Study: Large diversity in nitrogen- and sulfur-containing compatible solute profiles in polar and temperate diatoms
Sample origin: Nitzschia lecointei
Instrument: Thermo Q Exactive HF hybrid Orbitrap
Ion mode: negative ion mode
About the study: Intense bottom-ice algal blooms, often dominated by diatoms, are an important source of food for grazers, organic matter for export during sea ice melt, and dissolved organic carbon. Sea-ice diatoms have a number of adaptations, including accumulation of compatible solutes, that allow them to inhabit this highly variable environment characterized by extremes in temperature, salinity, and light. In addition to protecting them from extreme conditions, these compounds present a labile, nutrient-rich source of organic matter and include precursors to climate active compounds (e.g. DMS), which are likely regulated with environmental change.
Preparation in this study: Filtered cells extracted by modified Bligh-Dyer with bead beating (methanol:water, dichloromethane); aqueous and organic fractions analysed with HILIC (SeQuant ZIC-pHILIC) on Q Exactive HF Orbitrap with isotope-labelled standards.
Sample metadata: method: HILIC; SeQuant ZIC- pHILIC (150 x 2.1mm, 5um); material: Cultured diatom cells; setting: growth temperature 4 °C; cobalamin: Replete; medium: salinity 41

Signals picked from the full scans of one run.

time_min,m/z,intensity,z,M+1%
14.24,123.901,1.4e5,-,-
14.24,87.044,1.2e5,-,-
14.27,66.009,2.3e5,-,-
14.27,137.035,1.7e5,-,-
14.27,111.019,1.4e5,-,-
14.29,175.024,5.6e5,-,-
14.29,61.027,2.8e5,-,-
14.29,111.055,2.3e5,-,-
14.30,209.009,3.5e5,-,-
14.30,114.055,1.2e5,-,-
14.32,130.040,4.4e5,-,-
14.32,177.078,2.2e5,-,-
14.32,238.870,1.4e5,-,-
14.33,64.000,1.9e5,-,-
14.35,76.969,4.0e5,-,-
14.37,60.967,6.9e5,-,-
14.38,117.018,2.1e5,-,-
14.38,158.934,9.9e4,-,-
14.40,240.871,1.9e5,-,-
14.40,115.075,1.6e5,-,-
14.43,386.034,1.7e5,-,-
14.43,237.871,1.5e5,-,-
14.43,117.928,1.5e5,-,-
14.43,116.933,1.2e5,-,-
14.43,214.077,9.4e4,-,-
14.45,61.115,6.0e5,-,-
14.45,159.067,3.2e5,-,-
14.45,198.078,2.3e5,-,-
14.45,132.983,1.7e5,-,-
14.45,189.078,1.7e5,-,-
14.45,61.009,1.7e5,-,-
14.46,818.263,1.8e5,2,68
14.46,137.035,1.5e5,-,-
14.46,111.019,1.1e5,-,-
14.48,65.013,5.8e5,-,-
14.48,68.013,4.6e5,-,-
14.48,97.040,1.9e5,-,-
14.48,242.873,1.3e5,-,-
14.48,190.073,1.0e5,-,-
14.49,65.997,1.9e5,-,-
14.49,60.974,1.4e5,-,-
14.51,88.987,5.3e5,-,-
14.51,114.935,1.1e5,-,-
14.54,66.009,3.7e5,-,-
14.54,223.025,1.8e5,-,-
14.54,84.008,1.8e5,-,-
14.54,173.083,1.0e5,-,-
14.56,112.998,1.4e5,-,-
14.56,283.637,7.5e4,-,-
14.58,61.017,6.0e5,-,-
14.58,114.935,1.7e5,-,-
14.59,176.932,2.2e5,-,-
14.62,61.017,4.2e5,-,-
14.62,194.905,2.8e5,-,-
14.62,123.901,1.4e5,-,-
14.62,210.908,8.9e4,-,-
14.66,899.290,1.5e5,-,-
14.66,133.013,1.0e5,-,-
14.67,171.067,7.2e5,-,-
14.67,122.035,6.6e5,-,-
14.67,133.051,6.4e5,-,-
14.67,121.051,6.0e5,-,-
14.67,175.062,5.4e5,-,-
14.67,150.066,5.3e5,-,-
14.67,159.067,4.9e5,-,-
14.67,144.056,4.6e5,-,-
14.67,147.067,4.5e5,-,-
14.67,160.051,3.6e5,-,-
14.67,202.073,3.5e5,-,-
14.67,119.024,3.3e5,-,-
14.67,173.046,3.3e5,-,-
14.67,116.024,3.0e5,-,-
14.67,93.008,2.9e5,-,-
14.67,133.040,2.9e5,-,-
14.67,146.072,2.9e5,-,-
14.67,60.957,2.9e5,-,-
14.67,210.078,2.8e5,-,-
14.67,177.078,2.6e5,-,-
14.67,189.078,2.4e5,-,-
14.67,184.062,2.3e5,-,-
14.67,146.035,2.2e5,-,-
14.67,164.046,2.0e5,-,-
14.67,156.056,1.9e5,-,-
14.69,214.082,2.7e5,-,-
14.69,212.989,1.3e5,-,-
14.69,171.012,1.2e5,-,-
14.74,194.931,9.2e4,-,-
14.75,61.005,2.7e5,-,-
14.75,61.010,1.6e5,-,-
14.77,143.107,1.1e5,-,-
14.80,61.005,2.0e5,-,-
14.80,89.023,1.7e5,-,-
14.80,87.019,1.5e5,-,-
14.80,60.974,1.4e5,-,-
14.80,101.060,1.2e5,-,-
14.80,206.163,9.7e4,-,-
14.82,101.023,1.9e5,-,-
14.82,123.901,1.6e5,-,-
14.83,61.027,3.3e5,-,-
14.85,121.051,7.4e5,-,-
14.85,163.062,6.6e5,-,-
14.85,148.051,6.4e5,-,-
14.85,122.035,6.4e5,-,-
14.85,82.029,6.4e5,-,-
14.85,134.035,5.8e5,-,-
14.85,171.067,5.2e5,-,-
14.85,159.067,4.9e5,-,-
14.85,107.024,4.5e5,-,-
14.85,123.055,4.4e5,-,-
14.85,150.067,4.0e5,-,-
14.85,189.078,3.9e5,-,-
14.85,95.024,3.8e5,-,-
14.85,110.035,3.6e5,-,-
14.85,93.008,3.4e5,-,-
14.85,86.024,3.3e5,-,-
14.85,121.040,3.0e5,-,-
14.85,108.019,2.7e5,-,-
14.85,138.066,2.7e5,-,-
14.85,114.019,2.6e5,-,-
14.85,99.019,2.4e5,-,-
14.85,177.078,2.2e5,-,-
14.85,173.083,2.0e5,-,-
14.85,190.073,1.7e5,-,-
14.85,164.046,1.6e5,-,-
14.86,81.045,5.9e5,-,-
14.86,157.051,4.5e5,-,-
14.86,124.051,4.1e5,-,-
14.86,111.055,2.8e5,-,-
14.86,137.035,2.0e5,-,-
14.86,200.094,1.7e5,-,-
14.88,117.018,1.7e5,-,-
14.88,134.981,9.3e4,-,-
14.90,95.979,1.8e5,-,-
14.90,96.969,1.3e5,-,-
14.90,80.916,1.3e5,-,-
14.93,133.051,6.4e5,-,-
14.93,186.078,5.3e5,-,-
14.93,175.062,5.0e5,-,-
14.93,147.067,4.7e5,-,-
14.93,116.024,3.5e5,-,-
14.93,198.078,2.9e5,-,-
14.95,114.055,1.2e5,-,-
14.98,61.017,3.7e5,-,-
14.98,61.010,1.7e5,-,-
14.98,157.012,1.2e5,-,-
14.99,66.009,3.2e5,-,-
14.99,65.997,2.1e5,-,-
15.01,112.998,1.7e5,-,-
15.01,108.019,1.3e5,-,-
15.01,115.039,1.1e5,-,-
15.03,227.463,2.0e5,-,-
15.03,237.124,1.2e5,-,-
15.03,259.023,1.0e5,-,-
15.03,117.928,9.9e4,-,-
15.04,60.957,3.3e5,-,-
15.04,238.949,1.2e5,-,-
15.04,87.044,1.1e5,-,-
15.06,118.040,5.2e5,-,-
15.06,202.073,2.1e5,-,-
15.06,161.046,1.6e5,-,-
15.06,228.070,9.8e4,-,-
15.06,148.952,9.3e4,-,-
15.07,131.035,6.8e5,-,-
15.09,61.005,3.2e5,-,-
15.09,160.051,1.8e5,-,-
15.09,173.082,1.6e5,-,-
15.09,108.039,1.6e5,-,-
15.09,200.094,1.0e5,-,-
15.09,80.011,1.0e5,-,-
15.12,171.012,1.4e5,-,-
15.19,146.072,2.0e5,-,-
15.19,172.062,1.4e5,-,-
15.19,198.078,1.2e5,-,-
15.19,133.984,1.1e5,-,-
15.20,213.074,2.3e5,-,-
15.20,158.993,1.5e5,-,-
15.20,119.024,1.3e5,-,-
15.20,152.917,1.2e5,-,-
15.20,133.040,9.6e4,-,-
15.23,61.115,7.2e5,-,-
15.23,60.869,6.9e5,-,-
15.23,61.027,3.4e5,-,-
15.23,166.054,2.0e5,-,-
15.26,61.017,5.8e5,-,-
15.26,61.010,1.5e5,-,-
15.26,173.046,9.2e4,-,-
15.28,135.944,4.8e5,-,-
15.28,172.957,8.6e4,-,-
15.31,115.003,1.1e5,-,-
15.33,60.978,2.2e5,-,-
15.33,458.249,1.9e5,-,-
15.33,114.935,1.8e5,-,-
15.34,586.308,6.8e5,1,31
15.34,206.163,9.5e4,-,-
15.36,61.011,1.4e5,-,-
15.36,152.917,7.8e4,-,-
15.37,159.067,4.3e5,-,-
15.37,122.035,3.1e5,-,-
15.37,190.073,1.8e5,-,-
15.37,160.051,1.7e5,-,-
